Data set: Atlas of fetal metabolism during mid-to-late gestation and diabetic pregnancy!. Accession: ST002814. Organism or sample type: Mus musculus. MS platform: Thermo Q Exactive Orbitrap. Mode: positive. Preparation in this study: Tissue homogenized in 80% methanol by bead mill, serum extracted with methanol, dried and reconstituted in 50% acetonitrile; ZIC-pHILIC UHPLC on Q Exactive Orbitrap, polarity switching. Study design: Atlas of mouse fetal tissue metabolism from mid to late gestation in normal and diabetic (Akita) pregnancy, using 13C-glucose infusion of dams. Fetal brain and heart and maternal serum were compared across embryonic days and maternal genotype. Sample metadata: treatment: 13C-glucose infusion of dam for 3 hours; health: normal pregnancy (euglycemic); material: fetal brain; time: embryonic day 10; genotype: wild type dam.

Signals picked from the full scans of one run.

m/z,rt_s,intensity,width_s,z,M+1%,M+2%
812.5422,172,1.9e4,19,-,-,-
212.1773,175,8.3e4,48,-,-,-
286.1029,175,4.5e4,32,-,-,-
232.2471,175,4.2e4,35,-,-,-
189.1232,175,4.0e4,57,-,-,-
282.2434,175,3.2e4,35,-,-,-
327.0075,175,3.0e4,105,-,-,-
85.0281,175,2.6e4,41,-,-,-
196.1178,175,2.6e4,32,-,-,-
279.1338,175,2.5e4,41,-,-,-
211.1439,175,2.4e4,57,-,-,-
831.5699,175,1.7e4,13,-,-,-
282.1480,179,1.1e5,19,-,-,-
124.0393,179,5.1e4,51,-,-,-
283.4097,179,3.6e4,32,-,-,-
310.3291,179,2.7e4,41,-,-,-
748.5260,179,2.5e4,13,-,-,-
257.1684,179,2.2e4,92,-,-,-
755.5386,179,2.1e4,19,-,-,-
262.0919,179,2.0e4,48,-,-,-
118.1228,179,2.0e4,25,-,-,-
704.5774,179,1.8e4,22,-,-,-
415.2102,179,1.7e4,118,-,-,-
168.0654,182,1.6e5,29,-,-,-
240.1015,182,1.3e5,41,1,24,-
232.2502,182,2.7e4,19,-,-,-
271.2263,182,2.7e4,16,-,-,-
390.3206,182,2.5e4,16,-,-,-
744.5513,182,2.4e4,13,-,-,-
229.0816,182,2.2e4,25,-,-,-
147.1014,182,1.8e4,96,-,-,-
74.0970,182,1.7e4,103,-,-,-
174.1123,185,1.9e5,57,1,9,-
282.2306,185,1.7e5,19,-,-,-
282.2951,185,1.4e5,38,-,-,-
281.2947,185,1.2e5,48,-,-,-
282.2146,185,6.6e4,44,-,-,-
212.0637,185,6.4e4,25,-,-,-
283.1032,185,6.3e4,38,-,-,-
219.0182,185,6.3e4,45,-,-,-
232.0616,185,4.9e4,35,-,-,-
232.1161,185,4.7e4,32,-,-,-
245.1492,185,4.0e4,127,-,-,-
280.3175,185,3.8e4,22,-,-,-
317.1484,185,3.8e4,63,-,-,-
232.1421,185,3.7e4,48,-,-,-
280.3902,185,3.0e4,22,-,-,-
171.1376,185,2.6e4,112,-,-,-
258.2700,185,2.6e4,16,-,-,-
151.0613,185,2.6e4,38,-,-,-
224.1853,185,2.3e4,182,-,-,-
141.1133,185,2.1e4,63,-,-,-
163.0500,185,2.0e4,22,-,-,-
234.0662,185,2.0e4,35,-,-,-
234.1995,185,1.8e4,25,-,-,-
168.1018,188,5.3e4,45,-,-,-
134.0811,188,4.0e4,41,-,-,-
312.1298,188,2.7e4,38,-,-,-
104.0426,188,2.5e4,176,-,-,-
299.2772,188,2.3e4,19,-,-,-
365.2061,188,2.2e4,99,-,-,-
317.3242,188,1.8e4,16,-,-,-
172.0425,188,1.8e4,38,-,-,-
233.1519,188,1.7e4,22,-,-,-
170.0810,192,1.0e5,54,-,-,-
206.0808,192,3.7e4,38,-,-,-
219.1337,192,3.0e4,48,-,-,-
237.1958,192,2.8e4,131,-,-,-
169.0606,192,2.2e4,51,-,-,-
354.2843,192,2.1e4,115,-,-,-
221.0151,192,1.8e4,26,-,-,-
150.1123,194,7.9e4,41,-,-,-
140.0341,194,6.6e4,32,-,-,-
212.0580,194,4.1e4,19,-,-,-
260.1600,194,1.9e4,35,-,-,-
212.1273,198,8.7e4,38,-,-,-
232.1661,198,2.7e4,25,-,-,-
274.1644,198,2.4e4,48,-,-,-
203.1025,198,2.2e4,70,-,-,-
231.2510,198,1.8e4,22,-,-,-
318.1534,198,1.6e4,22,-,-,-
238.0916,198,1.6e4,54,-,-,-
261.0282,198,1.6e4,38,-,-,-
104.0992,198,1.3e4,26,-,-,-
190.0497,201,3.5e4,121,-,-,-
113.0348,201,3.2e4,41,-,-,-
332.1849,201,2.7e4,112,-,-,-
200.1644,201,2.1e4,35,-,-,-
229.1907,201,2.1e4,19,-,-,-
225.1228,201,1.4e4,67,-,-,-
276.1953,204,8.3e4,274,-,-,-
220.2022,204,7.1e4,10,-,-,-
220.0283,204,6.2e4,16,-,-,-
313.1750,204,5.4e4,146,-,-,-
273.1202,204,4.8e4,41,1,26,-
228.2683,204,3.8e4,51,-,-,-
272.1170,204,3.2e4,41,-,-,-
128.9535,204,2.1e4,38,-,-,-
98.0234,204,1.5e4,35,-,-,-
213.1594,204,1.5e4,83,-,-,-
245.1176,204,1.5e4,29,-,-,-
220.2057,207,7.0e4,54,-,-,-
220.1064,207,6.8e4,51,-,-,-
271.1135,207,6.5e4,41,-,-,-
220.1088,207,5.2e4,45,-,-,-
221.1153,207,3.5e4,48,-,-,-
479.1911,207,3.2e4,48,-,-,-
220.0733,207,2.3e4,48,-,-,-
265.1752,207,1.9e4,42,-,-,-
262.1926,207,1.9e4,45,-,-,-
346.0728,207,1.8e4,32,-,-,-
134.0270,211,1.5e5,38,-,-,-
258.1080,211,1.2e5,45,1,12,-
212.0607,211,1.1e5,79,-,-,-
258.0733,211,7.8e4,41,-,-,-
246.1140,211,6.5e4,48,-,-,-
453.1868,211,4.9e4,54,-,-,-
461.2095,211,3.5e4,38,-,-,-
275.1418,211,2.6e4,13,-,-,-
150.1204,211,1.6e4,35,-,-,-
99.0556,211,1.3e4,45,-,-,-
212.0143,214,8.1e4,16,-,-,-
248.1695,214,4.5e4,230,-,-,-
242.1122,214,3.6e4,35,-,-,-
256.0586,214,2.3e4,76,-,-,-
271.2738,214,1.7e4,38,-,-,-
220.1352,214,1.7e4,16,-,-,-
167.0449,214,1.6e4,19,-,-,-
97.0400,214,1.5e4,22,-,-,-
323.1805,217,1.6e5,48,1,14,-
202.1071,217,1.5e5,57,1,13,-
220.0319,217,8.2e4,29,-,-,-
114.0549,217,6.1e4,22,-,-,-
324.0908,217,4.8e4,45,-,-,-
220.1320,217,3.5e4,60,-,-,-
464.2051,217,3.2e4,76,-,-,-
165.0860,217,3.0e4,48,-,-,-
264.0813,217,1.7e4,32,-,-,-
220.0962,217,1.7e4,13,-,-,-
169.0857,217,1.1e4,48,-,-,-
256.1652,220,1.2e5,157,-,-,-
220.1542,220,8.4e4,48,-,-,-
90.0554,220,8.3e4,41,-,-,-
182.0559,220,4.7e4,35,-,-,-
136.0789,220,3.1e4,16,-,-,-
355.1715,220,2.3e4,22,-,-,-
182.1021,220,2.3e4,57,-,-,-
220.1639,220,2.2e4,29,-,-,-
390.2225,220,2.1e4,51,-,-,-
218.1745,220,2.1e4,41,-,-,-
434.0377,220,1.7e4,96,-,-,-
197.1282,220,1.5e4,38,-,-,-
238.1799,220,1.3e4,22,-,-,-
427.1541,220,1.2e4,29,-,-,-
184.0966,223,6.6e4,54,-,-,-
220.1287,223,6.0e4,45,-,-,-
135.0755,223,5.1e4,41,-,-,-
220.1266,223,4.7e4,51,-,-,-
137.0588,223,4.5e4,32,-,-,-
155.0450,223,2.5e4,48,-,-,-
276.1258,223,1.9e4,44,-,-,-
175.1076,223,1.8e4,67,-,-,-
255.1443,223,1.7e4,25,-,-,-
293.2579,223,1.6e4,19,-,-,-
127.0155,223,1.6e4,32,-,-,-
173.0920,223,1.5e4,48,-,-,-
303.1330,223,1.5e4,38,-,-,-
226.1069,223,1.4e4,32,-,-,-
208.0635,223,1.3e4,35,-,-,-
258.1695,226,1.9e5,19,1,14,-
210.1335,226,1.1e5,35,-,-,-
212.0120,226,1.0e5,32,-,-,-
146.0810,226,8.4e4,48,-,-,-
342.2015,226,4.5e4,137,-,-,-
234.9821,226,3.5e4,29,-,-,-
171.0761,226,3.3e4,48,-,-,-
114.0340,226,3.1e4,35,-,-,-
178.0531,226,3.0e4,41,-,-,-
302.1380,226,2.8e4,45,-,-,-
152.0565,226,2.3e4,38,-,-,-
215.1024,226,1.9e4,64,-,-,-
347.1489,226,1.8e4,22,-,-,-
158.0963,226,1.3e4,25,-,-,-
171.1002,226,1.3e4,35,-,-,-
241.1541,230,1.2e5,217,-,-,-
215.1388,230,1.0e5,54,-,-,-
168.0322,230,7.0e4,32,-,-,-
142.0861,230,7.0e4,48,-,-,-
115.0868,230,2.9e4,19,-,-,-
114.0795,230,2.9e4,29,-,-,-
186.0758,230,2.4e4,48,-,-,-
217.0819,230,2.2e4,57,-,-,-
136.0482,230,2.1e4,32,-,-,-
200.0916,230,2.0e4,61,-,-,-
180.0864,230,1.8e4,32,-,-,-
253.0926,230,1.7e4,35,-,-,-
110.0715,230,1.2e4,35,-,-,-
212.1779,233,1.2e5,32,-,-,-
115.0634,233,2.9e4,29,-,-,-
192.0863,233,2.6e4,38,-,-,-
199.1563,233,1.9e4,25,-,-,-
190.0143,233,1.8e4,22,-,-,-
211.9961,233,1.6e4,29,-,-,-
218.2240,233,1.5e4,38,-,-,-
126.0220,233,1.1e4,16,-,-,-
166.0727,236,2.2e5,19,1,14,-
114.0552,236,1.9e5,38,-,-,-
166.0314,236,1.1e5,22,-,-,-
166.1067,236,6.9e4,28,-,-,-
300.1200,236,6.8e4,45,-,-,-
325.1532,236,4.3e4,29,-,-,-
212.1389,236,2.7e4,64,-,-,-
185.0573,236,2.5e4,38,-,-,-
318.1539,236,1.6e4,13,-,-,-
652.3737,236,1.4e4,13,-,-,-
276.1800,239,1.6e5,51,1,15,20
200.2370,239,1.3e5,38,1,16,-
237.0865,239,1.1e5,22,-,-,-
385.1961,239,9.9e4,22,1,21,-
166.0998,239,4.3e4,13,-,-,-
212.1145,239,2.9e4,19,-,-,-
148.1331,239,2.6e4,19,-,-,-
181.0525,239,2.2e4,35,-,-,-
254.1229,239,2.0e4,32,-,-,-
548.2948,239,1.9e4,19,-,-,-
446.0690,239,1.8e4,35,-,-,-
189.0867,239,1.5e4,41,-,-,-
259.0685,239,1.4e4,13,-,-,-
401.1010,239,1.2e4,22,-,-,-
113.0599,239,1.2e4,35,-,-,-
226.0818,242,1.8e5,35,1,12,-
180.0323,242,1.5e5,32,-,-,-
331.1644,242,1.3e5,16,-,-,-
404.2172,242,1.0e5,25,1,30,-
188.0679,242,9.7e4,32,-,-,-
103.0546,242,6.8e4,25,-,-,-
210.0500,242,6.3e4,32,-,-,-
149.0596,242,6.1e4,29,-,-,-
149.0807,242,4.9e4,39,-,-,-
141.0656,242,4.2e4,39,-,-,-
336.1914,242,3.6e4,32,-,-,-
190.0861,242,3.6e4,25,-,-,-
131.0492,242,3.4e4,25,-,-,-
447.3576,242,3.0e4,25,-,-,-
294.1541,242,2.6e4,42,-,-,-
207.1128,242,2.3e4,22,-,-,-
116.0618,242,2.1e4,35,-,-,-
472.1795,242,1.9e4,22,-,-,-
156.0652,242,1.8e4,45,-,-,-
126.0662,242,1.7e4,64,-,-,-
421.1368,242,1.6e4,25,-,-,-
171.0533,242,1.5e4,84,-,-,-
437.1691,242,1.4e4,22,-,-,-
117.0660,242,1.4e4,32,-,-,-
300.1739,242,1.1e4,19,-,-,-
154.9901,242,1.1e4,38,-,-,-
332.1694,246,2.1e5,22,1,18,-
166.0728,246,2.0e5,23,-,-,-
166.1413,246,1.3e5,29,1,21,-
298.1139,246,1.3e5,35,1,14,-
212.0843,246,9.9e4,96,-,-,-
166.0918,246,9.5e4,25,-,-,-
166.0956,246,6.4e4,22,-,-,-
526.2175,246,6.1e4,25,1,38,-
166.1160,246,5.1e4,25,-,-,-
382.1996,246,4.6e4,118,-,-,-
152.0375,246,3.9e4,32,-,-,-
212.1083,246,3.4e4,70,-,-,-
246.1333,246,3.2e4,121,-,-,-
101.0713,246,3.2e4,214,-,-,-
204.0418,246,3.2e4,22,-,-,-
212.0728,246,2.6e4,35,-,-,-
244.0630,246,2.5e4,22,-,-,-
150.0760,246,2.0e4,35,-,-,-
91.0540,246,1.9e4,19,-,-,-
288.0911,246,1.9e4,22,-,-,-
269.1490,246,1.8e4,35,-,-,-
182.0479,246,1.8e4,48,-,-,-
212.1488,246,1.8e4,74,-,-,-
326.1453,246,1.6e4,35,-,-,-
262.1433,246,1.5e4,71,-,-,-
77.0384,246,1.4e4,16,-,-,-
131.0703,246,1.4e4,16,-,-,-
413.1225,246,1.4e4,19,-,-,-
120.0954,246,1.3e4,13,-,-,-
231.1235,246,1.2e4,35,-,-,-
201.1594,249,2.2e5,13,-,-,-
166.0795,249,1.4e5,25,-,-,-
258.0805,249,1.2e5,26,-,-,-
302.1592,249,6.3e4,19,-,-,-
167.0832,249,6.2e4,29,-,-,-
270.1540,249,5.3e4,35,-,-,-
227.1386,249,4.1e4,52,-,-,-
406.1324,249,2.9e4,13,-,-,-
329.0835,249,2.3e4,35,-,-,-
166.0499,249,2.3e4,39,-,-,-
394.1882,249,2.2e4,54,-,-,-
120.1154,249,2.1e4,22,-,-,-
115.0585,249,1.9e4,32,-,-,-
196.0802,249,1.8e4,80,-,-,-
400.1599,249,1.7e4,26,-,-,-
246.1443,249,1.6e4,45,-,-,-
171.1718,249,1.3e4,39,-,-,-
216.0660,249,1.2e4,35,-,-,-
119.0704,252,1.9e5,26,-,-,-
166.0646,252,9.2e4,25,-,-,-
252.1244,252,6.5e4,23,-,-,-
361.1384,252,6.0e4,45,1,24,-
281.1397,252,5.8e4,19,-,-,-
101.0600,252,4.9e4,26,-,-,-
324.1281,252,3.0e4,32,-,-,-
257.0843,252,2.9e4,19,-,-,-
446.2176,252,2.8e4,16,-,-,-
198.1333,252,2.7e4,25,-,-,-
251.1280,252,2.3e4,19,-,-,-
129.0659,252,1.4e4,55,-,-,-
224.1278,252,1.4e4,54,-,-,-
187.0961,252,1.0e4,19,-,-,-
159.0625,255,1.1e5,29,-,-,-
212.0626,255,8.4e4,23,-,-,-
166.1073,255,7.3e4,16,-,-,-
166.0621,255,7.0e4,35,-,-,-
298.1662,255,5.0e4,23,-,-,-
137.0378,255,3.2e4,26,-,-,-
254.1396,255,2.9e4,19,-,-,-
573.1724,255,2.8e4,36,-,-,-
328.1763,255,2.3e4,19,-,-,-
384.2023,255,1.6e4,13,-,-,-
356.1539,255,1.5e4,19,-,-,-
167.0370,255,1.5e4,13,-,-,-
83.0497,255,1.4e4,19,-,-,-
212.1741,258,7.9e4,42,-,-,-
129.1023,258,5.7e4,16,-,-,-
164.0374,258,5.4e4,33,-,-,-
174.0758,258,5.1e4,52,-,-,-
255.1343,258,3.8e4,23,-,-,-
302.1242,258,2.9e4,13,-,-,-
131.1066,258,1.3e4,80,-,-,-
212.0135,261,1.4e5,42,-,-,-
212.0864,261,8.8e4,77,-,-,-
212.1048,261,8.4e4,163,-,-,-
158.0810,261,6.1e4,140,-,-,-
215.0940,261,5.4e4,118,-,-,-
200.1279,261,4.8e4,52,-,-,-
148.0965,261,3.9e4,33,-,-,-
176.0916,261,3.9e4,128,-,-,-
212.0811,261,3.4e4,35,-,-,-
180.1018,261,2.1e4,118,-,-,-
244.1176,261,2.0e4,83,-,-,-
297.1802,261,1.9e4,13,-,-,-
144.1465,261,1.3e4,16,-,-,-
140.0705,261,1.3e4,13,-,-,-
262.1644,265,2.2e5,39,1,12,-
298.1853,265,2.0e5,20,-,-,-
268.1748,265,1.6e5,20,-,-,-
132.1066,265,1.2e5,16,-,-,-
212.1278,265,1.1e5,52,-,-,-
212.1032,265,7.7e4,55,-,-,-
239.1021,265,6.8e4,29,-,-,-
492.2330,265,6.2e4,20,-,-,-
212.1116,265,5.4e4,23,-,-,-
212.0534,265,4.1e4,61,-,-,-
372.1484,265,4.0e4,16,-,-,-
240.1089,265,3.1e4,23,-,-,-
601.3326,265,3.1e4,36,-,-,-
412.2337,265,3.0e4,20,-,-,-
253.1288,265,3.0e4,45,-,-,-
350.1437,265,2.8e4,23,-,-,-
256.0962,265,2.8e4,30,-,-,-
365.0951,265,2.4e4,26,-,-,-
366.0984,265,1.5e4,26,-,-,-
104.0822,265,1.4e4,20,-,-,-
217.0680,268,2.2e5,32,-,-,-
200.1758,268,1.6e5,20,-,-,-
193.0946,268,1.4e5,80,-,-,-
268.1399,268,1.1e5,26,-,-,-
85.0281,268,1.1e5,13,-,-,-
231.1076,268,7.4e4,33,-,-,-
192.0651,268,6.5e4,23,-,-,-
176.0657,268,4.6e4,29,-,-,-
173.1282,268,4.1e4,48,-,-,-
221.0915,268,3.8e4,33,-,-,-
136.0756,268,3.1e4,26,-,-,-
438.1957,268,2.2e4,20,-,-,-
198.1235,268,1.2e4,52,-,-,-
204.0874,271,1.9e5,33,-,-,-
132.0963,271,1.5e5,29,-,-,-
132.1072,271,1.4e5,39,-,-,-
197.1130,271,1.1e5,17,-,-,-
231.0736,271,9.5e4,29,-,-,-
258.1081,271,6.2e4,45,-,-,-
87.1003,271,4.9e4,45,-,-,-
100.1123,271,3.2e4,125,-,-,-
258.0944,271,2.4e4,23,-,-,-
144.1205,271,2.1e4,26,-,-,-
110.0715,271,1.7e4,23,-,-,-
180.0865,271,1.4e4,26,-,-,-
206.2065,275,1.8e5,26,-,-,-
168.0765,275,9.8e4,32,-,-,-
342.3107,275,9.0e4,17,1,32,-
